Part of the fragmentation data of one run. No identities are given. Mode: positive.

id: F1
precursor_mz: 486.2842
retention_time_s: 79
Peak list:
136.078 = 11
147.078 = 18
199.109 = 18
228.131 = 13
242.150 = 12
244.129 = 100
245.127 = 13
255.145 = 16
261.116 = 13
343.211 = 12
END

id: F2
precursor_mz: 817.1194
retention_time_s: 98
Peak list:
136.077 = 19
137.061 = 9
179.068 = 45
180.075 = 9
196.095 = 54
197.100 = 11
321.156 = 5
621.944 = 5
622.031 = 100
623.030 = 11
END

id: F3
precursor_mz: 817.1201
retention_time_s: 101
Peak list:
119.050 = 4
136.077 = 14
137.061 = 3
147.042 = 5
179.069 = 42
196.095 = 58
197.098 = 4
622.029 = 100
623.029 = 11
624.025 = 3
END

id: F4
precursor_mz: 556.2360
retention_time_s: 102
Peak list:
110.072 = 100
138.065 = 6
150.067 = 8
167.089 = 19
178.059 = 6
195.088 = 65
292.108 = 13
310.112 = 20
425.139 = 8
443.148 = 6
END

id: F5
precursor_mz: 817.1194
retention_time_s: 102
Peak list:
119.048 = 4
136.075 = 28
137.061 = 4
179.071 = 32
180.073 = 3
196.056 = 3
196.096 = 65
197.100 = 4
622.028 = 100
623.022 = 10
END

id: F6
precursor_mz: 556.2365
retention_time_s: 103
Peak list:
110.071 = 100
122.075 = 7
167.092 = 22
195.089 = 61
196.090 = 8
238.128 = 7
292.105 = 15
310.118 = 28
443.149 = 8
556.232 = 26
END

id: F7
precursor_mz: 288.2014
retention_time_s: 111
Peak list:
84.047 = 6
95.025 = 19
100.078 = 8
110.072 = 11
112.050 = 43
113.056 = 7
129.107 = 9
136.061 = 100
137.043 = 10
137.064 = 12
END

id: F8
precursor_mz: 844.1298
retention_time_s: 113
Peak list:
166.088 = 2
177.104 = 8
219.135 = 2
223.104 = 11
224.105 = 1
621.887 = 2
621.945 = 6
622.031 = 100
623.036 = 11
624.028 = 4
END

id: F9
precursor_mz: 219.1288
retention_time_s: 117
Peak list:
86.098 = 10
93.047 = 8
95.060 = 8
110.071 = 100
111.075 = 5
120.084 = 9
156.077 = 57
157.078 = 6
162.097 = 3
207.124 = 3
END

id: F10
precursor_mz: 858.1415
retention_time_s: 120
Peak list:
120.081 = 4
166.086 = 36
167.085 = 4
191.116 = 6
237.120 = 53
238.124 = 9
621.776 = 3
622.027 = 100
623.030 = 20
624.037 = 3
END

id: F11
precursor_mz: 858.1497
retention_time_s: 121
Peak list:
120.080 = 4
166.084 = 41
191.113 = 7
201.124 = 2
237.121 = 51
238.124 = 8
622.026 = 100
623.026 = 12
624.028 = 7
701.252 = 2
END

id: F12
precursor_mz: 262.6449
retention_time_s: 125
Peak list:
84.082 = 20
86.092 = 20
110.072 = 100
120.082 = 14
132.101 = 21
143.119 = 14
156.075 = 45
173.127 = 16
176.080 = 13
195.089 = 13
END

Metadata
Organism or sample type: Mus musculus
Instrument: maXis
Method: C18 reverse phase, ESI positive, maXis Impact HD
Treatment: vehicle gavage
Background: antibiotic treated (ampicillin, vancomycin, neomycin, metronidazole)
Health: healthy
Material: duodenum
Extract: methanol-water (7:3)
Study: Antibiotic Mice All Tissue
